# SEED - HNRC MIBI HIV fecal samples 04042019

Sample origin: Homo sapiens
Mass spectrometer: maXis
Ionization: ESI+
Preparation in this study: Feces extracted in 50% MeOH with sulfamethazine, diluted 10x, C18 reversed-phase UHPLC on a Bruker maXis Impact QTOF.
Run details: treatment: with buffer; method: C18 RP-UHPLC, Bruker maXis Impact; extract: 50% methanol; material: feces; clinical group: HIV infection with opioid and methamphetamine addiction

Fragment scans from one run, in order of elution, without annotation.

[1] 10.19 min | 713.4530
<mz_values>711.525 713.451</mz_values>
<intensity_values>100 65</intensity_values>

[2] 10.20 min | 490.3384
<mz_values>80.952 133.088 208.046 224.042 487.332 490.341</mz_values>
<intensity_values>9 11 17 43 8 100</intensity_values>

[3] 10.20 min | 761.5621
<mz_values>345.241 627.499 757.466 757.514 758.480 758.562 759.486 761.560</mz_values>
<intensity_values>5 7 9 6 69 10 30 100</intensity_values>

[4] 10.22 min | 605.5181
<mz_values>321.243 322.247 323.259 324.264 603.443 603.502 605.519</mz_values>
<intensity_values>24 5 30 7 3 33 100</intensity_values>

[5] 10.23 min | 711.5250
<mz_values>89.061 133.086 134.092 269.251 270.250 577.405 708.175 709.155 709.187 711.526</mz_values>
<intensity_values>2 2 2 9 2 2 3 2 2 100</intensity_values>

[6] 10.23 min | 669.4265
<mz_values>269.252 667.501 669.427</mz_values>
<intensity_values>3 62 100</intensity_values>

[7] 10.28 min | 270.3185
<mz_values>184.211 186.221 187.227 254.255 270.318</mz_values>
<intensity_values>4 57 5 12 100</intensity_values>

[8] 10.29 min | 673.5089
<mz_values>629.390 669.422 670.429 671.434 673.510</mz_values>
<intensity_values>4 5 76 15 100</intensity_values>

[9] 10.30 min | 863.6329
<mz_values>277.219 283.266 284.271 860.637 860.689 861.674 863.631</mz_values>
<intensity_values>1 3 2 1 1 1 100</intensity_values>

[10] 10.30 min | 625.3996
<mz_values>540.013 622.036 623.038 623.471 625.400</mz_values>
<intensity_values>13 100 25 5 36</intensity_values>

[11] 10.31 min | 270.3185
<mz_values>184.211 186.224 254.250 256.273 270.317</mz_values>
<intensity_values>6 37 5 4 100</intensity_values>

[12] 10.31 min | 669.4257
<mz_values>377.269 457.374 629.389 667.499 669.427</mz_values>
<intensity_values>1 1 1 21 100</intensity_values>

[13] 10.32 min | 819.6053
<mz_values>277.220 283.268 284.270 816.650 819.605</mz_values>
<intensity_values>1 2 2 1 100</intensity_values>

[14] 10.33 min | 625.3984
<mz_values>477.994 540.010 558.023 622.035 623.037 623.470 625.398</mz_values>
<intensity_values>4 13 4 100 23 6 35</intensity_values>

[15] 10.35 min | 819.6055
<mz_values>277.217 283.268 284.270 592.534 816.612 819.604</mz_values>
<intensity_values>1 2 2 1 1 100</intensity_values>

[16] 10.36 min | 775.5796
<mz_values>283.266 284.268 775.578</mz_values>
<intensity_values>1 1 100</intensity_values>

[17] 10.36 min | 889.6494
<mz_values>309.280 310.286 886.704 889.648</mz_values>
<intensity_values>4 3 1 100</intensity_values>

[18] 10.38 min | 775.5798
<mz_values>283.264 284.272 775.578</mz_values>
<intensity_values>1 1 100</intensity_values>

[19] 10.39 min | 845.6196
<mz_values>216.927 309.283 310.288 841.675 845.621</mz_values>
<intensity_values>1 2 2 1 100</intensity_values>

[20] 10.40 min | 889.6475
<mz_values>309.282 310.283 886.686 889.646</mz_values>
<intensity_values>2 1 1 100</intensity_values>

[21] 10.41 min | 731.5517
<mz_values>731.551</mz_values>
<intensity_values>100</intensity_values>

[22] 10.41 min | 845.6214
<mz_values>309.281 310.287 845.622</mz_values>
<intensity_values>1 2 100</intensity_values>

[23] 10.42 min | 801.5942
<mz_values>309.282 310.285 801.594</mz_values>
<intensity_values>1 1 100</intensity_values>

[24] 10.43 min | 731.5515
<mz_values>283.267 284.272 731.551</mz_values>
<intensity_values>1 1 100</intensity_values>

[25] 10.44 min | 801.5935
<mz_values>309.284 310.287 801.594</mz_values>
<intensity_values>1 1 100</intensity_values>

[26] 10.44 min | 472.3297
<mz_values>90.977 208.046 209.047 470.472 472.329</mz_values>
<intensity_values>5 22 6 4 100</intensity_values>

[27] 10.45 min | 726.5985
<mz_values>233.191 277.219 283.266 284.271 361.236 669.430 723.518 726.600</mz_values>
<intensity_values>5 12 100 19 5 7 5 7</intensity_values>

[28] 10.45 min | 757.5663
<mz_values>216.925 310.289 419.258 420.262 701.516 757.567</mz_values>
<intensity_values>1 1 1 1 1 100</intensity_values>

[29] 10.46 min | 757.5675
<mz_values>419.260 701.510 757.568</mz_values>
<intensity_values>1 1 100</intensity_values>

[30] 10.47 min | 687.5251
<mz_values>685.427 687.525</mz_values>
<intensity_values>1 100</intensity_values>

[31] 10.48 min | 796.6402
<mz_values>226.952 233.190 277.224 309.283 310.290 419.259 679.537 713.454 760.464 796.638</mz_values>
<intensity_values>6 6 10 100 24 9 11 5 5 12</intensity_values>

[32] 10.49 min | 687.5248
<mz_values>687.525</mz_values>
<intensity_values>100</intensity_values>

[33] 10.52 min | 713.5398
<mz_values>713.454 713.540</mz_values>
<intensity_values>23 100</intensity_values>

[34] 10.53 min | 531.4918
<mz_values>121.066 165.092 166.098 209.120 233.195 278.222 315.179 529.382 531.493</mz_values>
<intensity_values>5 6 5 4 6 4 4 4 100</intensity_values>

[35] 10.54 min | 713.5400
<mz_values>713.454 713.540</mz_values>
<intensity_values>14 100</intensity_values>

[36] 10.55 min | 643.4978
<mz_values>643.497</mz_values>
<intensity_values>100</intensity_values>

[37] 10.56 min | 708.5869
<mz_values>309.282 310.288 311.286 708.586</mz_values>
<intensity_values>100 19 4 5</intensity_values>

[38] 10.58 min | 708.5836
<mz_values>89.062 233.192 277.220 309.283 310.283 311.290 601.412 705.527 706.478 708.588</mz_values>
<intensity_values>4 7 4 100 26 6 4 4 5 4</intensity_values>

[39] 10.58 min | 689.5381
<mz_values>277.215 309.282 449.286 686.409 686.444 687.464 687.522 689.539</mz_values>
<intensity_values>5 13 5 5 5 6 22 100</intensity_values>

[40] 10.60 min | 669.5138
<mz_values>557.389 669.514</mz_values>
<intensity_values>1 100</intensity_values>

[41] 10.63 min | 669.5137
<mz_values>557.384 669.513</mz_values>
<intensity_values>1 100</intensity_values>

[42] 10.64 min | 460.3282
<mz_values>194.030 195.037 196.040 460.329</mz_values>
<intensity_values>11 5 1 100</intensity_values>

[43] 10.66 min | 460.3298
<mz_values>194.029 195.037 196.025 196.045 460.329</mz_values>
<intensity_values>12 7 1 1 100</intensity_values>

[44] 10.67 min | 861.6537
<mz_values>216.924 226.955 861.650</mz_values>
<intensity_values>3 3 100</intensity_values>

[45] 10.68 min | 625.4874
<mz_values>475.999 477.994 540.012 558.023 622.035 623.039 625.487</mz_values>
<intensity_values>4 4 9 3 70 21 100</intensity_values>

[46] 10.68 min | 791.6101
<mz_values>187.037 218.923 226.952 713.456 789.622 791.608</mz_values>
<intensity_values>1 2 2 2 1 100</intensity_values>

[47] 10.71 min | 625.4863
<mz_values>393.975 477.994 540.011 541.013 622.035 623.038 625.486</mz_values>
<intensity_values>4 5 11 4 100 26 85</intensity_values>

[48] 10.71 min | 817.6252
<mz_values>64.979 133.087 200.958 216.928 226.955 321.243 814.229 817.625</mz_values>
<intensity_values>1 1 1 2 2 1 1 100</intensity_values>

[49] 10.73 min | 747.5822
<mz_values>80.951 90.978 198.865 216.925 226.956 493.319 669.427 745.507 745.567 747.583</mz_values>
<intensity_values>1 1 1 3 2 3 2 1 2 100</intensity_values>

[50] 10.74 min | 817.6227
<mz_values>147.084 216.922 218.922 226.948 813.899 817.624</mz_values>
<intensity_values>2 3 2 2 2 100</intensity_values>

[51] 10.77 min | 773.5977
<mz_values>193.048 216.924 226.951 493.318 713.434 773.600</mz_values>
<intensity_values>1 1 1 1 1 100</intensity_values>

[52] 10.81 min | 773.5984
<mz_values>216.922 493.323 582.457 713.456 773.599</mz_values>
<intensity_values>2 2 2 2 100</intensity_values>

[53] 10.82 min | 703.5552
<mz_values>216.923 223.068 226.954 299.064 355.069 371.107 449.295 450.293 701.521 703.557</mz_values>
<intensity_values>4 2 1 2 5 2 6 2 6 100</intensity_values>

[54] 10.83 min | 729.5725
<mz_values>216.920 449.292 450.298 670.435 685.443 706.495 727.557 729.572</mz_values>
<intensity_values>1 5 1 1 3 1 2 100</intensity_values>

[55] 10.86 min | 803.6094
<mz_values>216.925 327.232 608.473 801.424 801.506 803.610</mz_values>
<intensity_values>3 3 3 3 62 100</intensity_values>

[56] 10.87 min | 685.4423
<mz_values>683.540 685.443</mz_values>
<intensity_values>1 100</intensity_values>

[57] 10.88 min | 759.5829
<mz_values>101.072 701.511 702.520 757.479 759.581</mz_values>
<intensity_values>12 4 2 36 100</intensity_values>

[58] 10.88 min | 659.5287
<mz_values>405.266 439.210 440.213 495.271 496.275 551.335 552.336 607.395 608.399 659.528</mz_values>
<intensity_values>7 14 3 47 9 28 8 14 3 100</intensity_values>

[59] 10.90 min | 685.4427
<mz_values>405.268 685.443</mz_values>
<intensity_values>1 100</intensity_values>

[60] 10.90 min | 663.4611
<mz_values>439.209 440.212 495.271 496.274 551.334 552.337 607.394 608.398 660.533 663.459</mz_values>
<intensity_values>28 11 100 29 64 30 38 18 28 14</intensity_values>

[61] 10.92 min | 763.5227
<mz_values>101.072 102.074 216.923 759.581 760.473 760.586 761.591</mz_values>
<intensity_values>100 5 5 16 5 59 28</intensity_values>

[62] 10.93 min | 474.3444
<mz_values>208.045 209.051 210.049 474.345</mz_values>
<intensity_values>12 6 1 100</intensity_values>

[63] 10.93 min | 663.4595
<mz_values>439.210 495.269 496.274 551.333 552.337 607.393 607.477 608.395 660.528 663.459</mz_values>
<intensity_values>44 100 40 53 30 44 18 13 24 15</intensity_values>

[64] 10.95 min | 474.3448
<mz_values>208.045 209.052 210.053 474.345</mz_values>
<intensity_values>15 7 1 100</intensity_values>

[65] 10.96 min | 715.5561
<mz_values>713.452 715.555</mz_values>
<intensity_values>89 100</intensity_values>

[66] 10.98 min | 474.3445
<mz_values>208.045 209.051 210.052 474.345</mz_values>
<intensity_values>15 7 1 100</intensity_values>

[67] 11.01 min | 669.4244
<mz_values>158.966 226.952 311.298 312.302 559.405 669.425</mz_values>
<intensity_values>2 2 3 2 1 100</intensity_values>

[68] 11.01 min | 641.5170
<mz_values>64.980 206.897 216.923 226.951 325.214 361.242 607.463 639.417 641.518</mz_values>
<intensity_values>2 2 3 3 2 16 2 2 100</intensity_values>

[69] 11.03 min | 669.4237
<mz_values>90.979 158.966 216.924 226.952 287.155 311.293 667.548 669.425</mz_values>
<intensity_values>2 2 1 2 1 1 2 100</intensity_values>

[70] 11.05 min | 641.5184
<mz_values>158.966 216.920 361.239 641.516</mz_values>
<intensity_values>3 4 6 100</intensity_values>

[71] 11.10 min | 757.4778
<mz_values>218.924 327.231 626.527 757.477</mz_values>
<intensity_values>3 3 3 100</intensity_values>

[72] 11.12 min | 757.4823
<mz_values>226.955 754.012 754.525 755.518 757.477</mz_values>
<intensity_values>3 2 3 2 100</intensity_values>

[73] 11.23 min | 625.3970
<mz_values>393.975 540.011 558.020 622.034 623.039 625.398</mz_values>
<intensity_values>5 13 5 98 23 100</intensity_values>

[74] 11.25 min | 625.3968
<mz_values>455.992 477.999 540.012 558.022 622.034 623.034 625.398</mz_values>
<intensity_values>4 4 9 4 94 23 100</intensity_values>

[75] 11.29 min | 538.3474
<mz_values>281.298 282.282 283.285 299.309 300.310 538.347</mz_values>
<intensity_values>21 100 18 20 4 43</intensity_values>

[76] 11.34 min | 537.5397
<mz_values>281.297 282.282 283.285 299.307</mz_values>
<intensity_values>16 100 18 18</intensity_values>

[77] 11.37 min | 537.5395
<mz_values>281.297 282.282 283.285 299.308</mz_values>
<intensity_values>13 100 20 19</intensity_values>

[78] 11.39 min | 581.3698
<mz_values>82.946 90.977 158.964 226.952 243.121 301.213 302.218 327.229 328.233 581.370</mz_values>
<intensity_values>1 1 1 1 1 6 1 10 1 100</intensity_values>

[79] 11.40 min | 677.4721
<mz_values>82.948 216.921 226.953 327.231 328.235 329.230 537.344 609.487 610.492 611.495</mz_values>
<intensity_values>5 6 11 84 17 5 5 100 46 17</intensity_values>

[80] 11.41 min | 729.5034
<mz_values>216.929 226.953 327.233 665.558 669.430 685.448 686.442 726.483 726.994 729.509</mz_values>
<intensity_values>9 8 13 7 11 22 15 7 13 100</intensity_values>

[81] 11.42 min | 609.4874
<mz_values>327.230 328.233 609.490</mz_values>
<intensity_values>100 23 40</intensity_values>

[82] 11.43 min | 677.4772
<mz_values>80.947 226.954 327.230 328.236 609.484 610.493 611.497</mz_values>
<intensity_values>5 5 76 21 100 42 9</intensity_values>

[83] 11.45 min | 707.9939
<mz_values>133.089 226.949 625.400 626.404 639.532 640.531 705.514 707.997</mz_values>
<intensity_values>7 7 12 6 6 6 11 100</intensity_values>

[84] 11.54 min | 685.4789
<mz_values>493.308 618.511 625.394 681.951 685.479</mz_values>
<intensity_values>6 9 7 6 100</intensity_values>

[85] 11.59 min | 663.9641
<mz_values>87.044 90.978 147.078 158.967 226.952 233.194 361.328 663.968</mz_values>
<intensity_values>13 13 12 30 43 17 21 100</intensity_values>

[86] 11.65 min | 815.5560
<mz_values>158.966 226.949 625.407 669.432 713.459 757.469 781.045 813.093 813.557 815.560</mz_values>
<intensity_values>3 4 3 10 3 4 4 5 7 100</intensity_values>

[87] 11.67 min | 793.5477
<mz_values>226.955 233.193 277.219 407.205 625.388 626.403 669.430 713.443 714.460 793.549</mz_values>
<intensity_values>5 4 4 4 4 3 5 9 4 100</intensity_values>

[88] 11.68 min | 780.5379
<mz_values>669.421 713.451 757.481 780.542</mz_values>
<intensity_values>4 10 4 100</intensity_values>

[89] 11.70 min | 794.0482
<mz_values>277.216 626.395 669.429 713.449 714.438 757.479 758.518 759.022 791.558 794.047</mz_values>
<intensity_values>3 3 4 9 4 5 3 3 4 100</intensity_values>

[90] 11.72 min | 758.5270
<mz_values>158.966 525.358 581.364 625.398 626.394 669.407 713.437 714.446 758.525</mz_values>
<intensity_values>5 4 3 5 4 7 3 4 100</intensity_values>

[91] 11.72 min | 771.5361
<mz_values>216.923 277.222 625.391 669.407 670.417 713.435 771.536</mz_values>
<intensity_values>3 3 7 4 3 7 100</intensity_values>

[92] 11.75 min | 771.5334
<mz_values>233.190 277.219 451.232 625.396 669.407 713.445 757.476 769.041 769.561 771.535</mz_values>
<intensity_values>3 3 3 3 3 4 2 3 2 100</intensity_values>

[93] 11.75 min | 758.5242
<mz_values>625.408 743.756 758.527</mz_values>
<intensity_values>4 5 100</intensity_values>

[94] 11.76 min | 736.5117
<mz_values>226.946 277.217 287.152 581.362 625.401 669.416 670.417 736.513</mz_values>
<intensity_values>6 6 4 6 7 12 4 100</intensity_values>

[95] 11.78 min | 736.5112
<mz_values>226.950 582.375 625.393 669.423 714.464 736.512</mz_values>
<intensity_values>6 3 3 13 3 100</intensity_values>

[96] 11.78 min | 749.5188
<mz_values>233.193 537.339 581.366 582.358 625.401 626.398 669.427 670.423 713.428 749.522</mz_values>
<intensity_values>5 3 4 3 7 3 13 6 3 100</intensity_values>

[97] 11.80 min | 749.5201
<mz_values>158.965 216.922 226.952 233.186 537.333 581.365 625.395 669.425 746.498 749.520</mz_values>
<intensity_values>3 3 5 3 3 4 8 10 2 100</intensity_values>

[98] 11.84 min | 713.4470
<mz_values>90.978 158.968 226.951 537.349 538.337 581.363 625.396 713.446</mz_values>
<intensity_values>2 2 3 3 2 2 4 100</intensity_values>

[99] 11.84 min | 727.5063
<mz_values>226.951 537.346 581.361 582.379 625.392 626.385 669.423 685.445 686.434 727.506</mz_values>
<intensity_values>3 3 5 3 9 3 4 5 3 100</intensity_values>

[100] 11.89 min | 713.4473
<mz_values>216.927 277.216 361.240 710.177 713.447</mz_values>
<intensity_values>2 3 2 2 100</intensity_values>

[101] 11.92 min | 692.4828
<mz_values>158.966 226.955 277.219 581.376 625.393 626.402 692.485</mz_values>
<intensity_values>6 4 3 4 7 4 100</intensity_values>

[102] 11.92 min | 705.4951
<mz_values>177.112 226.954 233.189 537.339 538.350 581.375 625.390 626.387 703.477 705.493</mz_values>
<intensity_values>3 4 2 4 3 3 4 4 4 100</intensity_values>

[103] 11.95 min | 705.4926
<mz_values>216.921 223.068 226.952 233.189 277.216 537.344 581.365 625.391 626.398 705.493</mz_values>
<intensity_values>2 4 3 6 3 4 4 6 4 100</intensity_values>

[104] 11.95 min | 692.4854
<mz_values>216.922 226.953 625.394 626.390 692.485</mz_values>
<intensity_values>5 11 9 5 100</intensity_values>

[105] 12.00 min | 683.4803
<mz_values>216.922 226.954 537.332 581.366 683.479</mz_values>
<intensity_values>5 12 5 7 100</intensity_values>

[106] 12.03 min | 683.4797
<mz_values>90.977 216.923 218.919 226.953 343.220 625.396 683.481</mz_values>
<intensity_values>8 10 6 8 5 5 100</intensity_values>
